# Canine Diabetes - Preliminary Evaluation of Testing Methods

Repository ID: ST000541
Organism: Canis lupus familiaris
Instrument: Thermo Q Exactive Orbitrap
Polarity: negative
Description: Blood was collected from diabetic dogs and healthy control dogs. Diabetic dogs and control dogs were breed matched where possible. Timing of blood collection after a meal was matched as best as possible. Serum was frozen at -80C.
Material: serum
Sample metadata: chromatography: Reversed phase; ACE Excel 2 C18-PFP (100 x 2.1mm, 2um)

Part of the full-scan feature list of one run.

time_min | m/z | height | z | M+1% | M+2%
17.02 | 199.0737 | 2.9e5 | - | - | -
17.02 | 176.0578 | 2.5e5 | - | - | -
17.02 | 135.0677 | 2.3e5 | - | - | -
17.02 | 173.0718 | 2.0e5 | - | - | -
17.02 | 140.0466 | 1.6e5 | - | - | -
17.02 | 150.0552 | 1.5e5 | - | - | -
17.02 | 175.0506 | 1.5e5 | - | - | -
17.02 | 198.0669 | 1.4e5 | - | - | -
17.02 | 187.0502 | 1.4e5 | - | - | -
17.02 | 163.0260 | 1.2e5 | - | - | -
17.02 | 187.0740 | 1.1e5 | - | - | -
17.02 | 213.0531 | 9.8e4 | - | - | -
17.02 | 152.0465 | 9.7e4 | - | - | -
17.02 | 151.0625 | 8.7e4 | - | - | -
17.04 | 144.0319 | 5.2e5 | - | - | -
17.04 | 158.0601 | 4.8e5 | - | - | -
17.04 | 150.0308 | 4.7e5 | - | - | -
17.04 | 96.0326 | 4.5e5 | - | - | -
17.04 | 186.0785 | 3.6e5 | - | - | -
17.04 | 165.0417 | 3.4e5 | - | - | -
17.04 | 171.0560 | 3.3e5 | - | - | -
17.04 | 183.0426 | 3.2e5 | - | - | -
17.04 | 135.0438 | 3.1e5 | - | - | -
17.04 | 148.0516 | 3.0e5 | - | - | -
17.04 | 97.0404 | 2.9e5 | - | - | -
17.04 | 160.0393 | 2.9e5 | - | - | -
17.04 | 146.0235 | 2.9e5 | - | - | -
17.04 | 94.0407 | 2.5e5 | - | - | -
17.04 | 138.0308 | 2.5e5 | - | - | -
17.04 | 185.0586 | 2.5e5 | - | - | -
17.04 | 157.0401 | 2.5e5 | - | - | -
17.04 | 148.0394 | 2.2e5 | - | - | -
17.04 | 123.0439 | 2.2e5 | - | - | -
17.04 | 82.0405 | 2.1e5 | - | - | -
17.04 | 186.0422 | 2.0e5 | - | - | -
17.04 | 175.0623 | 1.9e5 | - | - | -
17.04 | 146.0600 | 1.8e5 | - | - | -
17.04 | 209.0582 | 1.8e5 | - | - | -
17.04 | 171.0436 | 1.8e5 | - | - | -
17.04 | 198.0784 | 1.7e5 | - | - | -
17.04 | 195.0426 | 1.7e5 | - | - | -
17.04 | 148.0629 | 1.7e5 | - | - | -
17.04 | 184.0510 | 1.6e5 | - | - | -
17.04 | 136.0151 | 1.6e5 | - | - | -
17.04 | 162.0552 | 1.6e5 | - | - | -
17.04 | 137.0470 | 1.6e5 | - | - | -
17.04 | 164.0340 | 1.5e5 | - | - | -
17.04 | 200.0579 | 1.5e5 | - | - | -
17.04 | 185.0710 | 1.4e5 | - | - | -
17.04 | 173.0587 | 1.3e5 | - | - | -
17.04 | 173.0349 | 1.2e5 | - | - | -
17.04 | 162.0426 | 1.2e5 | - | - | -
17.04 | 223.0739 | 1.2e5 | - | - | -
17.04 | 98.0119 | 1.2e5 | - | - | -
17.04 | 196.0510 | 1.1e5 | - | - | -
17.04 | 177.0417 | 1.1e5 | - | - | -
17.04 | 160.0272 | 1.1e5 | - | - | -
17.04 | 210.0661 | 1.1e5 | - | - | -
17.04 | 202.0735 | 1.0e5 | - | - | -
17.04 | 151.0258 | 9.9e4 | - | - | -
17.04 | 225.0897 | 8.0e4 | - | - | -
17.04 | 189.0418 | 7.9e4 | - | - | -
17.04 | 224.0691 | 7.3e4 | - | - | -
17.04 | 175.0261 | 6.6e4 | - | - | -
17.04 | 236.0691 | 6.1e4 | - | - | -
17.04 | 173.0832 | 5.7e4 | - | - | -
17.04 | 199.0378 | 5.4e4 | - | - | -
17.04 | 210.0539 | 5.2e4 | - | - | -
17.04 | 191.0576 | 5.0e4 | - | - | -
17.04 | 186.0664 | 5.0e4 | - | - | -
17.04 | 137.0231 | 4.6e4 | - | - | -
17.04 | 97.0278 | 3.7e4 | - | - | -
17.05 | 156.0447 | 3.8e5 | - | - | -
17.05 | 196.0628 | 3.7e5 | - | - | -
17.05 | 94.0043 | 3.6e5 | - | - | -
17.05 | 121.0406 | 3.5e5 | - | - | -
17.05 | 173.0467 | 3.5e5 | - | - | -
17.05 | 183.0553 | 3.3e5 | - | - | -
17.05 | 171.0675 | 3.2e5 | - | - | -
17.05 | 93.0199 | 3.2e5 | - | - | -
17.05 | 170.0361 | 3.1e5 | - | - | -
17.05 | 80.0249 | 2.9e5 | - | - | -
17.05 | 157.0284 | 2.7e5 | - | - | -
17.05 | 135.0201 | 2.7e5 | - | - | -
17.05 | 159.0439 | 2.4e5 | - | - | -
17.05 | 93.0328 | 2.4e5 | - | - | -
17.05 | 185.0469 | 2.3e5 | - | - | -
17.05 | 160.0521 | 2.3e5 | - | - | -
17.05 | 183.0312 | 2.3e5 | - | - | -
17.05 | 137.0356 | 1.9e5 | - | - | -
17.05 | 169.0280 | 1.9e5 | - | - | -
17.05 | 167.0245 | 1.7e5 | - | - | -
17.05 | 77.0139 | 1.5e5 | - | - | -
17.05 | 181.0402 | 1.5e5 | - | - | -
17.05 | 195.0555 | 1.4e5 | - | - | -
17.05 | 198.0422 | 1.3e5 | - | - | -
17.05 | 164.0465 | 1.3e5 | - | - | -
17.05 | 79.0058 | 1.3e5 | - | - | -
17.05 | 184.0267 | 1.3e5 | - | - | -
17.05 | 148.0152 | 1.2e5 | - | - | -
17.05 | 182.0358 | 1.2e5 | - | - | -
17.05 | 194.0351 | 1.0e5 | - | - | -
17.05 | 193.0269 | 1.0e5 | - | - | -
17.05 | 221.0581 | 1.0e5 | - | - | -
17.05 | 187.0625 | 9.9e4 | - | - | -
17.05 | 148.0278 | 9.8e4 | - | - | -
17.05 | 210.0783 | 9.2e4 | - | - | -
17.05 | 199.0629 | 8.2e4 | - | - | -
17.05 | 160.0153 | 7.7e4 | - | - | -
17.05 | 212.0579 | 7.6e4 | - | - | -
17.05 | 219.0425 | 7.5e4 | - | - | -
17.05 | 186.0549 | 7.0e4 | - | - | -
17.05 | 208.0505 | 6.7e4 | - | - | -
17.05 | 100.0057 | 6.6e4 | - | - | -
17.05 | 203.0574 | 6.3e4 | - | - | -
17.05 | 196.0264 | 5.9e4 | - | - | -
17.05 | 163.0388 | 5.8e4 | - | - | -
17.05 | 220.0506 | 5.6e4 | - | - | -
17.05 | 199.0500 | 5.2e4 | - | - | -
17.05 | 208.0381 | 4.1e4 | - | - | -
17.05 | 148.0028 | 4.0e4 | - | - | -
17.05 | 187.0381 | 3.5e4 | - | - | -
17.06 | 79.0170 | 4.5e5 | - | - | -
17.06 | 179.0363 | 4.5e5 | - | - | -
17.06 | 140.0132 | 4.4e5 | - | - | -
17.06 | 138.0098 | 4.4e5 | 1 | 8 | -
17.06 | 123.0201 | 4.3e5 | - | - | -
17.06 | 109.0042 | 4.3e5 | 1 | 5 | -
17.06 | 194.0472 | 4.0e5 | - | - | -
17.06 | 166.0408 | 3.8e5 | - | - | -
17.06 | 126.0099 | 3.8e5 | - | - | -
17.06 | 156.0566 | 3.8e5 | - | - | -
17.06 | 153.0333 | 3.7e5 | - | - | -
17.06 | 171.0313 | 3.5e5 | - | - | -
17.06 | 104.0014 | 3.1e5 | - | - | -
17.06 | 153.0207 | 3.0e5 | - | - | -
17.06 | 152.0253 | 2.9e5 | - | - | -
17.06 | 156.0211 | 2.7e5 | - | - | -
17.06 | 152.0128 | 2.6e5 | - | - | -
17.06 | 112.0068 | 2.6e5 | - | - | -
17.06 | 125.0356 | 2.6e5 | - | - | -
17.06 | 152.9392 | 2.5e5 | - | - | -
17.06 | 164.0255 | 2.5e5 | - | - | -
17.06 | 192.0316 | 2.5e5 | - | - | -
17.06 | 147.0200 | 2.4e5 | - | - | -
17.06 | 183.0674 | 2.4e5 | - | - | -
17.06 | 139.0302 | 2.4e5 | - | - | -
17.06 | 208.0630 | 2.3e5 | - | - | -
17.06 | 206.0472 | 2.2e5 | - | - | -
17.06 | 193.0519 | 2.1e5 | - | - | -
17.06 | 191.0363 | 2.0e5 | - | - | -
17.06 | 193.0396 | 1.9e5 | - | - | -
17.06 | 168.0560 | 1.9e5 | - | - | -
17.06 | 148.9448 | 1.8e5 | - | - | -
17.06 | 178.0286 | 1.8e5 | - | - | -
17.06 | 96.0088 | 1.8e5 | - | - | -
17.06 | 147.0439 | 1.7e5 | - | - | -
17.06 | 168.0207 | 1.7e5 | - | - | -
17.06 | 179.0242 | 1.6e5 | - | - | -
17.06 | 137.0145 | 1.6e5 | - | - | -
17.06 | 207.0425 | 1.5e5 | - | - | -
17.06 | 197.0472 | 1.5e5 | - | - | -
17.06 | 169.0157 | 1.4e5 | - | - | -
17.06 | 101.0143 | 1.4e5 | - | - | -
17.06 | 180.0444 | 1.4e5 | - | - | -
17.06 | 167.9395 | 1.3e5 | - | - | -
17.06 | 182.0600 | 1.3e5 | - | - | -
17.06 | 181.0276 | 1.3e5 | - | - | -
17.06 | 195.0674 | 1.2e5 | - | - | -
17.06 | 220.0630 | 1.2e5 | - | - | -
17.06 | 149.0356 | 1.2e5 | - | - | -
17.06 | 151.0178 | 1.1e5 | - | - | -
17.06 | 190.0161 | 1.1e5 | - | - | -
17.06 | 193.9422 | 1.1e5 | - | - | -
17.06 | 162.0310 | 1.1e5 | - | - | -
17.06 | 174.0306 | 9.7e4 | - | - | -
17.06 | 195.0317 | 8.7e4 | - | - | -
17.06 | 149.9526 | 8.5e4 | - | - | -
17.06 | 171.0199 | 8.1e4 | - | - | -
17.06 | 212.9370 | 7.9e4 | - | - | -
17.06 | 185.0346 | 7.7e4 | - | - | -
17.06 | 76.0061 | 7.5e4 | - | - | -
17.06 | 109.0165 | 7.5e4 | - | - | -
17.06 | 192.0447 | 7.4e4 | - | - | -
17.06 | 210.0423 | 6.9e4 | - | - | -
17.06 | 233.0580 | 6.9e4 | - | - | -
17.06 | 209.0469 | 6.8e4 | - | - | -
17.06 | 235.0736 | 6.6e4 | - | - | -
17.06 | 176.0465 | 6.6e4 | - | - | -
17.06 | 207.0671 | 6.3e4 | - | - | -
17.06 | 196.0384 | 6.2e4 | - | - | -
17.06 | 194.0599 | 6.2e4 | - | - | -
17.06 | 224.0579 | 6.2e4 | - | - | -
17.06 | 207.9580 | 5.7e4 | - | - | -
17.06 | 209.0703 | 5.3e4 | - | - | -
17.06 | 205.0392 | 5.2e4 | - | - | -
17.06 | 222.0785 | 4.2e4 | - | - | -
17.06 | 187.9288 | 4.2e4 | - | - | -
17.06 | 185.0832 | 3.9e4 | - | - | -
17.06 | 150.9477 | 3.9e4 | - | - | -
17.06 | 111.9373 | 3.5e4 | - | - | -
17.07 | 85.0039 | 4.0e5 | - | - | -
17.07 | 82.9714 | 1.2e5 | - | - | -
17.07 | 124.9444 | 8.0e4 | - | - | -
17.07 | 122.0122 | 6.9e4 | - | - | -
17.07 | 136.0276 | 6.8e4 | - | - | -
17.07 | 147.0074 | 3.9e4 | - | - | -
17.08 | 111.0199 | 4.0e5 | 1 | 4 | -
17.08 | 78.0218 | 3.4e5 | - | - | -
17.08 | 80.9744 | 2.1e5 | - | - | -
17.08 | 98.0244 | 8.3e4 | - | - | -
17.08 | 112.0152 | 8.2e4 | - | - | -
17.08 | 83.0008 | 6.8e4 | - | - | -
17.08 | 110.0121 | 6.7e4 | - | - | -
17.08 | 100.0164 | 4.8e4 | - | - | -
17.09 | 87.0196 | 1.9e5 | - | - | -
17.09 | 88.0188 | 4.5e4 | - | - | -
17.09 | 114.0310 | 4.0e4 | - | - | -
17.11 | 128.0464 | 3.3e4 | - | - | -
17.15 | 115.0513 | 5.7e4 | - | - | -
17.15 | 88.0189 | 4.6e4 | - | - | -
17.16 | 91.0040 | 9.1e4 | - | - | -
17.16 | 74.0030 | 6.2e4 | - | - | -
17.22 | 83.9960 | 5.3e4 | - | - | -
17.27 | 197.0223 | 4.3e4 | - | - | -
17.47 | 89.0141 | 3.9e5 | 1 | 6 | 4
17.47 | 116.0255 | 1.7e5 | 1 | 6 | -
17.47 | 88.0063 | 1.2e5 | - | - | -
17.47 | 114.0099 | 1.1e5 | - | - | -
17.47 | 104.0127 | 9.0e4 | - | - | -
17.47 | 113.0145 | 8.1e4 | - | - | -
17.47 | 127.0178 | 5.8e4 | - | - | -
17.47 | 102.0096 | 5.0e4 | - | - | -
17.47 | 128.0129 | 4.9e4 | - | - | -
17.47 | 115.0303 | 3.9e4 | - | - | -
17.47 | 74.0031 | 3.2e4 | - | - | -
